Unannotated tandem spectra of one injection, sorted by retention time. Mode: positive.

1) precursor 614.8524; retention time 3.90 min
229.1158 100
201.1222 68
177.0542 45
217.1555 26
120.0810 25
215.1379 23
502.2612 22
229.1573 21
213.1215 19
286.1290 13
129.0998 13
371.2359 13
185.1285 12
612.2665 12
118.0882 11
202.1251 11
330.1746 11
384.2243 11

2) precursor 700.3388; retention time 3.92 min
219.1354 100
350.1746 33
700.3436 16
233.0981 14
677.3003 13
157.0986 13
118.0888 12
201.1248 12
272.1295 12
215.1422 11
214.1560 11
129.1021 11
386.1661 10
208.0624 8
187.1059 8
205.1008 7
220.1372 7
277.1190 7

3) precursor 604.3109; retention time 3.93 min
159.1117 100
187.1075 64
263.1409 30
302.1309 27
147.1127 23
229.1589 22
160.1147 21
177.0575 20
245.0740 20
215.1386 18
136.0788 17
251.1492 15
403.1768 14
183.1458 14
187.1472 14
431.1831 14
227.1773 14
147.0618 13

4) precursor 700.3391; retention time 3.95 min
219.1342 100
187.1058 20
350.1786 17
201.1236 17
157.0958 16
386.1667 16
104.0563 13
677.2960 12
233.0950 11
341.1566 11
129.1028 10
214.1506 8
136.0726 8
591.2786 7
242.1516 7
205.1004 7
332.1621 7
215.1444 7

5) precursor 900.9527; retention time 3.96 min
229.1529 100
899.3949 16
352.1024 15
218.1237 14
187.1038 13
230.1542 12
336.1005 11
192.0640 10
215.1367 9
334.0921 9
655.2094 9
411.2585 8
208.0640 8
217.1213 8
518.2083 8
268.0717 8
898.3950 7
558.2594 7

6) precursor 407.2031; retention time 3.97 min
120.0804 100
136.0744 31
155.0840 30
147.1132 27
129.1051 20
294.1793 20
207.1135 19
351.1921 16
86.0999 13
130.0844 12
183.1494 12
180.0790 12
139.0882 11
121.0827 11
227.1767 11
165.0700 11
269.1678 11
156.0992 10

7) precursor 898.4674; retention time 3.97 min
229.1539 100
230.1568 20
898.4731 17
373.2059 8
177.0529 7
515.1563 6
231.1613 6
244.1269 6
208.0724 6
352.0927 6
287.1376 5
895.4495 5
318.0940 5
585.3668 5
116.0684 4
194.0466 4
896.4310 4
204.0877 4

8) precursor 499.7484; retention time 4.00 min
201.1230 100
120.0804 26
229.1177 22
380.1471 22
177.1004 22
147.1121 18
205.0944 16
136.0767 15
217.0833 13
278.1578 13
165.0895 12
171.1147 12
129.0994 11
177.0552 10
279.0965 10
202.1223 10
277.1534 10
199.1453 10

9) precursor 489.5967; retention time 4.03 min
191.1179 100
229.1552 97
86.0971 49
120.0820 45
219.1112 42
243.1321 38
201.1207 31
215.1372 29
233.1608 20
110.0688 19
199.1064 17
197.1110 15
171.1121 15
147.0760 15
174.0591 15
205.1123 15
191.0916 14
192.1158 13

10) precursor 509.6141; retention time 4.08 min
331.0816 100
332.0862 23
157.0986 23
86.0969 22
177.0549 20
221.1264 18
213.0896 16
129.1005 15
143.0824 14
201.1203 13
301.1851 12
187.1069 11
215.0988 11
272.1682 10
146.0605 10
351.1748 10
175.1239 10
226.1099 10

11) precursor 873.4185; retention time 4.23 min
572.2178 100
643.2534 73
501.1821 64
388.0978 42
473.1863 28
573.2208 28
644.2571 15
502.1849 14
231.0594 11
256.1623 11
756.3301 11
480.2789 8
574.2247 8
231.1675 8
273.0704 7
389.1021 6
474.1915 5
645.2620 5

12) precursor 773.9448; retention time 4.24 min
480.2767 100
481.2812 31
498.2899 23
462.2656 21
482.2773 10
516.2996 9
499.2910 8
463.2696 6
126.0228 5
500.2921 4
355.2638 3
517.2993 2
483.2783 2
337.2531 2
464.2617 2
338.2529 1
501.2814 1

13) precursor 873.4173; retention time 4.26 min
572.2180 100
501.1832 85
643.2564 82
388.0993 58
573.2280 33
644.2539 29
480.2742 28
473.1818 24
502.1797 22
256.1641 17
273.0709 16
231.0590 14
498.2922 13
86.0971 12
481.2640 12
572.1179 12
462.2530 12
474.1896 11

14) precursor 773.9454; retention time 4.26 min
480.2776 100
481.2817 31
462.2654 26
498.2876 21
482.2757 10
516.2993 7
463.2695 6
499.2907 6
126.0214 5
517.3004 4
355.2603 3
337.2565 3
500.2800 2
483.2834 2
450.2666 2
518.2875 1
338.2498 1
501.2811 1

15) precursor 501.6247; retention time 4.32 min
185.1641 100
199.1073 71
227.1019 69
213.1605 66
136.0739 50
86.0945 32
129.1021 21
463.2674 20
328.1497 20
340.1878 20
487.3373 20
187.1072 15
341.1823 15
228.0999 14
488.3342 14
147.0767 13
147.1116 12
214.1656 12

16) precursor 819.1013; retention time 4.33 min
411.1909 100
536.2321 18
537.2370 14
412.1932 12
177.0570 12
265.1552 12
235.1432 12
508.2323 9
518.2179 9
480.2793 9
437.1617 9
265.1179 8
430.2527 7
373.1712 6
192.0559 5
261.1237 5
218.1191 5
237.1229 5

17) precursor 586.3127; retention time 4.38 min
185.1638 100
213.1576 36
86.0968 35
120.0797 28
342.2026 25
145.0962 18
173.0910 15
147.1153 15
186.1690 14
558.0073 11
229.1185 10
157.0955 10
229.1590 8
199.1847 8
314.2041 8
207.0649 7
320.1613 7
215.1379 7

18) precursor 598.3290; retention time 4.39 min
462.2642 100
463.2716 45
480.2770 23
337.2517 20
481.2769 15
211.1445 14
227.1378 12
338.2607 11
208.0628 9
401.2665 9
400.2613 9
215.1407 8
120.0808 7
175.1219 7
513.2486 7
201.1171 7
464.2585 7
143.1153 7

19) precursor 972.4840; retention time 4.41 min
643.2589 100
572.2178 61
756.3416 50
501.1833 43
644.2549 41
855.4077 26
388.1003 21
502.1883 17
573.2137 15
757.3359 12
856.4119 11
473.1983 11
554.2073 10
334.0943 9
177.0531 7
256.1700 7
645.2694 6
284.1973 6

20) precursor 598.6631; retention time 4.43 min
462.2654 100
463.2715 27
337.2494 24
464.2689 21
480.2784 19
319.2444 14
338.2529 13
229.1590 12
186.0928 12
173.0961 11
126.0243 10
227.1406 10
396.1789 9
175.1182 9
311.1733 9
400.2564 8
482.2784 8
211.0873 8

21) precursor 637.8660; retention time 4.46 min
227.1742 100
326.2428 56
199.1795 49
425.3123 18
199.1436 15
228.1783 13
171.1497 9
327.2443 8
397.3167 8
200.1820 7
213.1591 7
312.2261 7
136.0755 6
86.0953 6
489.3061 5
362.2051 5
376.2231 4
588.3675 4

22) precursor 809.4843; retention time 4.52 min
441.1985 100
207.0645 80
177.0536 38
265.1529 29
442.2020 29
633.2573 27
187.1066 16
369.1194 14
200.1002 13
526.3063 13
413.2153 12
634.2607 11
291.1399 10
244.1644 10
208.0662 7
438.2474 7
248.1289 7
603.2523 6

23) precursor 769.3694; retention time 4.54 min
462.2700 100
498.2819 77
480.2820 55
463.2719 51
516.3002 39
464.2745 21
337.2526 20
481.2803 15
482.2747 14
517.3029 13
291.1474 13
499.2849 10
284.1225 9
499.2516 9
230.1176 8
389.1541 7
518.3100 7
418.1308 7

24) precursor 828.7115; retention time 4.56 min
229.1537 100
387.1501 19
230.1576 16
274.1017 11
462.2691 9
201.0869 9
254.1167 8
630.2501 8
272.1227 8
159.0921 7
136.0745 7
480.2722 6
392.2222 6
573.2230 5
463.2696 5
216.1358 4
388.1522 4
337.2539 4

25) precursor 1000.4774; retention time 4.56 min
229.1534 100
462.2638 98
480.2757 56
498.2842 54
516.2984 29
463.2615 25
230.1565 19
481.2758 19
464.2645 17
499.2969 16
482.2764 9
517.2988 8
392.2207 8
337.2542 7
204.0869 6
187.1057 5
489.3017 5
480.2203 5

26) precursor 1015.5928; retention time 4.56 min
462.2687 100
480.2772 82
498.2879 81
463.2689 26
516.2984 21
464.2686 18
481.2740 16
517.3010 14
499.2934 14
207.0644 12
337.2509 11
229.1545 10
369.1174 8
498.2300 8
177.0635 7
500.2918 7
217.1219 6
211.1240 5

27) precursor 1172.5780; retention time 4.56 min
229.1522 100
498.2866 59
516.2998 52
1031.5845 50
480.2715 40
462.2646 32
1032.5802 23
392.2152 23
230.1553 22
1033.5861 21
499.2820 18
538.2932 11
463.2812 10
334.0928 10
207.0705 9
573.2187 9
517.2086 9
517.2990 8

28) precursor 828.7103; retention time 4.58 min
229.1541 100
272.1250 13
274.1029 12
387.1479 12
230.1556 7
462.2665 6
201.0878 6
254.1174 5
573.2329 4
392.2137 4
136.0775 4
129.0990 3
630.2421 3
545.2301 3
388.1460 3
275.1042 3
480.2746 3
226.1211 2

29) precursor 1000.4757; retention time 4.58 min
462.2647 100
229.1548 96
480.2774 59
498.2834 43
463.2691 26
516.2959 20
481.2849 20
230.1580 16
489.3046 15
464.2682 15
499.2863 11
337.2556 10
392.2240 9
517.2950 8
393.2149 7
500.2981 7
518.2959 6
482.2842 5

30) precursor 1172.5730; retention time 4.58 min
229.1515 100
516.2980 41
498.2905 29
480.2810 21
462.2609 20
1031.5784 20
1032.5839 19
392.2177 16
517.3029 13
463.2589 11
499.2972 10
481.2711 10
538.2787 9
240.1104 8
518.3007 8
689.3991 7
833.3000 7
338.1075 6

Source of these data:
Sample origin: Mus musculus
MS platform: maXis
Preparation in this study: Frozen tissue extracted with methanol-water (7:3), sulfadimethoxine internal standard; reverse phase C18 LC, ESI positive, maXis Impact HD QTOF.
Health: healthy
Background: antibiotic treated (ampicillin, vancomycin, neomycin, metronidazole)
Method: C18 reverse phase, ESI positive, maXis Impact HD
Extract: methanol-water (7:3)
Treatment: gavage of Tyrosocholic acid
Material: colon
Project: Antibiotic Mice All Tissue
Accession: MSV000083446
